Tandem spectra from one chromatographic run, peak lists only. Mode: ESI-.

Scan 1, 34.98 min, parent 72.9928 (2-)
53.523 1
54.199 1
54.875 1
56.908 1
62.796 1
68.400 1
72.993 100
75.247 1

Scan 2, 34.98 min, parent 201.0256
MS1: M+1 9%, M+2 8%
59.013 100
125.097 12
157.036 10
159.015 3
201.026 8

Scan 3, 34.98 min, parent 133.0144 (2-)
59.013 4
71.013 37
72.993 10
89.024 9
115.004 100
133.014 45

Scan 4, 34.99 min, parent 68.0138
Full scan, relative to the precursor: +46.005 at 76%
50.003 60
65.998 2
68.014 100

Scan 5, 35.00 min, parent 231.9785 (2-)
59.013 100
187.989 7

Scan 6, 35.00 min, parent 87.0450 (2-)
52.938 4
53.623 4
54.918 5
57.921 4
67.402 4
68.028 5
75.098 5
78.654 4
87.045 100
93.818 4

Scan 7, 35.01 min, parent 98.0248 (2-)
50.260 1
52.457 1
54.835 1
62.821 1
73.603 1
76.924 1
79.578 1
86.198 1
98.025 100
109.960 1
112.066 1

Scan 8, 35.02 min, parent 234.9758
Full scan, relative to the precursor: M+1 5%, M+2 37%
59.013 100
131.973 9
175.963 6

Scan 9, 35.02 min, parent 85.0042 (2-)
57.993 11
70.475 1
70.758 1
82.578 1
85.004 100
90.223 1
101.526 1

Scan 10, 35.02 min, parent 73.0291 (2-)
57.204 1
58.964 1
62.552 1
63.510 1
63.904 1
73.029 100

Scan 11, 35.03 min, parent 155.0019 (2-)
52.528 58
52.614 45
54.625 50
59.013 100
66.760 52
74.894 58
77.460 51
78.038 60
83.401 49
90.834 50
91.625 52
91.632 54
103.525 55
107.425 75
110.875 58
111.056 66
113.061 69
170.658 58
172.958 99

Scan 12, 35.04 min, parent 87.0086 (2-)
51.374 11
51.394 9
52.059 12
58.063 10
60.817 13
63.628 9
68.228 10
69.122 12
69.767 11
79.314 11
84.424 11
87.009 100
97.625 15

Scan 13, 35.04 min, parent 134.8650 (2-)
58.862 1
76.970 1
83.945 1
91.055 1
93.034 1
107.832 1
134.866 100
154.521 1

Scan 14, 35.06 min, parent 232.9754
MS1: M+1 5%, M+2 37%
59.013 100
188.986 6

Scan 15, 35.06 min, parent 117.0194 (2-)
59.013 2
73.029 100
99.009 10
117.019 27

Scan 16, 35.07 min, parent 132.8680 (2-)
59.013 3
71.013 32
72.993 9
89.024 6
115.004 85
132.868 100

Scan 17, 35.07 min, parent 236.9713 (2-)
59.013 100
133.968 12
176.971 3
177.958 7
194.982 23

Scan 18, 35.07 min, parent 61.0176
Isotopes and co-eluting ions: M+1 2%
60.988 9
60.993 4
61.018 100

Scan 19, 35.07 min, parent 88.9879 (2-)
50.391 4
51.785 4
52.677 4
59.013 100
60.181 4
60.993 58
61.443 4
71.438 4
73.452 5
80.535 5
85.764 5
87.349 5
88.988 29

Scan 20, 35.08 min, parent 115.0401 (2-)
56.373 2
59.013 20
64.971 2
68.745 2
71.013 14
71.050 100
73.040 6
78.681 2
85.084 2
85.794 2
91.633 4
95.225 2
97.029 15
100.571 3
115.040 59
118.302 2
121.342 3

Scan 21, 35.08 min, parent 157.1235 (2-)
57.034 3
57.270 1
59.013 8
59.319 1
71.050 1
72.148 1
73.336 1
75.009 5
80.263 2
81.076 1
87.226 1
87.605 1
97.066 10
97.752 2
108.985 1
112.923 3
113.061 3
113.097 10
139.077 9
157.124 100

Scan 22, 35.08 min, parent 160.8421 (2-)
51.510 1
53.584 1
54.436 1
55.172 1
55.991 1
56.705 1
58.897 1
59.013 2
67.427 1
68.627 1
70.183 1
72.799 1
73.029 2
77.943 1
86.538 1
96.701 1
117.322 1
138.867 2
143.687 2
154.935 2
160.842 100

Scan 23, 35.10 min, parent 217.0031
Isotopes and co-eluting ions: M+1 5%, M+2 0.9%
59.013 100
174.993 43
217.003 8

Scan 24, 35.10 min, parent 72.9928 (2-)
55.246 1
55.626 1
58.591 1
63.411 1
72.993 100
74.751 1
78.378 1

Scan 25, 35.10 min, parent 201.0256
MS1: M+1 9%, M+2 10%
59.013 100
125.097 12
157.036 9
159.015 5
201.026 8

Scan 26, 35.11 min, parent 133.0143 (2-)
59.013 4
71.013 48
72.993 10
89.024 6
115.004 100
133.014 45

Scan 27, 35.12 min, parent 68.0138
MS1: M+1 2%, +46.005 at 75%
50.003 55
65.998 2
68.014 100

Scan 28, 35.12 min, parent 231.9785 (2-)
59.013 100
187.989 9

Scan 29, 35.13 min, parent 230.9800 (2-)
59.013 100
72.993 4
186.990 4
209.409 2

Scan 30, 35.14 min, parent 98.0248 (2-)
60.661 1
64.825 1
65.659 1
65.911 1
74.795 1
75.917 1
76.087 1
77.436 1
78.274 1
90.403 1
98.025 100
101.967 1
111.440 1
119.940 1

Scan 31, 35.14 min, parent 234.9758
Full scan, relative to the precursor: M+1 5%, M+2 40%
59.013 100
131.973 9
175.963 8

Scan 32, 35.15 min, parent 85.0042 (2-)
50.610 1
52.497 1
57.993 11
60.100 1
65.298 1
85.004 100
89.553 1
97.573 1
102.891 1

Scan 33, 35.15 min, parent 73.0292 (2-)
56.685 1
56.934 1
63.960 1
66.414 1
73.029 100
76.968 1
77.337 1
77.967 1
83.914 1

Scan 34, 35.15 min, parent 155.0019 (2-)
52.435 21
53.383 19
54.238 20
58.327 18
58.676 20
59.013 100
66.699 20
72.990 20
75.023 19
78.462 20
96.589 21
111.082 32
139.892 29
160.236 26
161.794 21
170.124 24
172.958 89

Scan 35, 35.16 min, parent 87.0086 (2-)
52.456 12
61.214 10
63.490 11
63.988 12
87.009 100

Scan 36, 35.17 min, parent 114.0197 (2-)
52.019 23
55.624 4
65.413 4
71.643 5
72.009 13
72.645 4
72.993 35
87.001 4
88.393 4
96.009 100
114.020 32
118.990 5
132.102 5

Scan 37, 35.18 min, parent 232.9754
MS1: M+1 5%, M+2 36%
59.013 100
188.986 6

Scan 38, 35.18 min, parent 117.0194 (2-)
59.013 2
73.029 100
99.009 9
117.019 27

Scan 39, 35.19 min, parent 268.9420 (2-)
164.931 42
166.911 100
182.942 12
184.921 34
208.921 63
226.932 85

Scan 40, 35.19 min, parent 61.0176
60.988 9
60.993 4
61.018 100

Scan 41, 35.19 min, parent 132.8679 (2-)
59.013 3
71.013 34
72.993 8
89.024 6
115.004 81
132.868 100

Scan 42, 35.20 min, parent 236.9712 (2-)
59.013 100
133.968 10
177.958 7
194.982 16

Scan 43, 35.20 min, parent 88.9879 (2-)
51.183 4
52.581 4
53.888 5
57.182 4
59.013 100
59.650 4
59.882 4
60.993 47
62.576 4
76.279 5
85.419 4
88.988 35
90.687 4
93.687 5
97.528 4
98.556 4
99.457 4
102.748 5

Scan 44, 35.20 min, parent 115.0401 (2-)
52.020 2
53.655 2
58.210 2
58.408 2
59.013 14
62.934 2
64.083 2
69.222 3
71.013 15
71.050 100
86.439 2
88.281 3
89.355 2
91.017 3
91.632 3
94.517 2
97.030 5
108.627 2
108.703 2
109.455 3
112.331 2
115.040 52
118.750 3
129.057 3

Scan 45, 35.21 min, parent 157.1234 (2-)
51.206 1
52.917 1
59.013 6
75.008 5
83.586 1
90.976 1
93.434 1
97.066 7
108.042 1
111.082 2
112.923 2
113.061 3
113.097 6
114.989 2
116.115 1
125.898 1
139.076 6
139.609 1
157.124 100

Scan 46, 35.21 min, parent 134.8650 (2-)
72.448 1
76.970 1
85.568 1
91.055 1
97.262 1
134.865 100
138.871 1

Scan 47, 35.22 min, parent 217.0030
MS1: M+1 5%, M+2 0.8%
59.013 100
174.993 45
217.003 7

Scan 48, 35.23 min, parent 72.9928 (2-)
62.880 1
63.744 1
70.729 1
72.993 100
83.447 1
86.728 1

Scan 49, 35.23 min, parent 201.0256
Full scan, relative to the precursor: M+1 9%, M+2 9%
59.013 100
125.097 12
157.036 9
159.015 4
201.026 9

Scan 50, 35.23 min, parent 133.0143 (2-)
71.013 38
72.993 10
76.970 3
89.024 10
115.004 100
133.014 41

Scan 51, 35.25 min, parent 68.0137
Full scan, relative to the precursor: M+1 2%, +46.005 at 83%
50.003 57
65.998 3
68.014 100

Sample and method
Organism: Mus musculus
Acquired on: Thermo Exactive Plus Orbitrap
Time: 9 h
Material: bone marrow-derived macrophages
Genotype: wild type
Method: HILIC, negative mode
Treatment: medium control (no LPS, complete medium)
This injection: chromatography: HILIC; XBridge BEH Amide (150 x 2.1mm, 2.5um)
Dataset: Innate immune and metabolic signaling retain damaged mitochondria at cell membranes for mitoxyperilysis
